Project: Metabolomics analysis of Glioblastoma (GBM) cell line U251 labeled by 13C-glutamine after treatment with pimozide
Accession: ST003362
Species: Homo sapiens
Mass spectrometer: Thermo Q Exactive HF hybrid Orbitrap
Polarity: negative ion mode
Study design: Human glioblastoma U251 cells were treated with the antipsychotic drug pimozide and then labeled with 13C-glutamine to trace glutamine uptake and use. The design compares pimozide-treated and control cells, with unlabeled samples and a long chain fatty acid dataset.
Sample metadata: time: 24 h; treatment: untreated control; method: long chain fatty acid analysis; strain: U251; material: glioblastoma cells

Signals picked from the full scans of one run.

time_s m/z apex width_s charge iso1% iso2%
413 329.086 6.5e5 5 1 23 -
413 378.287 9.5e5 5 1 22 -
413 392.302 8.4e5 5 1 24 4
414 401.302 2.0e6 3 1 23 4
414 387.287 1.8e6 3 - - -
416 207.139 5.8e6 9 1 15 -
416 270.208 6.3e5 5 1 18 -
429 376.216 4.7e5 4 1 21 -
430 445.187 2.1e7 8 1 26 5
430 431.172 1.7e7 8 1 25 5
430 428.172 1.1e6 7 1 29 -
430 421.143 6.2e5 7 1 24 31
436 323.150 6.8e5 9 - - -
445 293.176 9.6e6 5 1 19 2
445 297.171 6.2e5 6 1 17 -
445 215.166 7.1e5 4 - - -
445 236.106 4.6e5 5 1 16 -
446 283.111 1.6e6 5 1 16 2
446 426.968 2.2e6 5 - - -
448 411.232 1.0e6 3 1 21 -
449 269.122 1.0e6 6 1 15 -
452 417.251 6.4e5 5 1 24 -
452 420.251 1.6e7 9 1 25 4
452 434.266 1.3e7 9 1 26 5
452 374.245 9.8e6 9 1 23 -
452 437.241 1.3e6 10 1 24 4
452 492.181 1.2e6 10 1 36 -
452 410.222 7.0e5 9 - - -
453 211.134 3.0e6 6 1 14 1
462 257.176 6.2e5 4 1 16 -
462 269.122 1.2e6 5 1 16 5
464 431.172 8.2e5 12 1 26 -
464 239.129 3.7e6 6 1 14 1
465 447.135 2.8e6 5 1 21 4
466 412.319 1.7e6 3 1 25 5
468 445.187 8.1e5 12 - - -
473 195.139 7.0e5 7 - - -
473 253.145 5.5e5 9 1 16 -
473 209.155 4.5e5 8 1 14 -
475 309.171 1.4e6 7 1 19 -
481 395.245 2.2e6 4 1 24 4
485 402.007 1.5e6 5 1 11 5
485 416.023 1.3e6 5 - - -
485 243.161 7.4e5 5 1 15 -
488 281.176 6.1e5 5 1 18 -
492 283.155 4.5e5 6 - - -
493 194.083 1.3e6 5 1 11 -
494 297.171 5.9e5 5 1 18 -
501 215.166 7.7e5 4 1 14 -
506 293.176 2.8e6 7 1 19 2
507 353.198 5.7e5 25 - - -
508 237.186 5.1e5 5 - - -
509 343.213 5.9e5 4 1 20 -
510 273.092 1.2e6 5 1 21 -
511 346.261 1.5e6 3 1 20 -
511 332.245 1.4e6 3 1 19 3
512 283.138 5.7e5 5 1 17 -
513 255.197 1.3e6 5 1 16 -
515 249.151 6.3e5 5 - - -
515 313.239 4.7e5 7 1 20 -
516 586.347 5.7e5 3 1 33 7
517 229.181 7.7e5 3 - - -
520 473.219 9.5e6 5 1 28 -
520 431.185 9.0e6 4 1 22 4
520 445.200 6.4e6 4 1 23 4
520 460.206 2.3e6 5 - - -
520 448.175 9.8e5 4 1 40 10
520 421.156 8.7e5 4 - - -
520 428.185 6.1e5 3 1 22 3
520 459.203 8.2e6 5 - - -
520 475.224 5.6e5 4 1 19 -
520 461.209 4.6e5 5 1 15 -
521 456.203 5.8e5 5 - - -
522 368.194 4.9e5 3 - - -
522 253.181 1.0e6 4 1 16 -
523 271.192 6.3e5 3 1 17 -
524 601.324 8.1e5 5 1 34 8
526 429.334 9.3e5 3 1 26 4
526 415.319 1.0e6 3 - - -
530 512.300 1.1e6 3 1 27 8
530 526.315 8.4e5 3 1 27 8
532 251.132 7.1e5 5 - - -
532 225.150 4.4e5 10 - - -
545 424.248 5.1e5 3 1 24 -
549 512.300 6.3e6 3 1 26 7
549 526.315 4.6e6 3 1 28 7
550 243.197 8.8e5 3 1 16 -
552 297.153 2.0e6 5 1 18 4
553 293.176 5.8e5 5 - - -
553 468.237 5.2e5 4 - - -
557 416.302 4.6e5 3 - - -
561 536.300 2.2e6 3 1 28 -
561 550.315 1.5e6 3 1 29 -
561 273.092 7.3e5 4 1 21 -
565 398.267 1.4e6 3 1 24 5
566 538.315 1.6e6 2 1 27 8
566 552.331 1.1e6 3 1 29 8
566 269.212 5.7e5 9 - - -
566 241.181 6.3e5 4 1 15 -
567 297.153 3.5e6 5 1 18 4
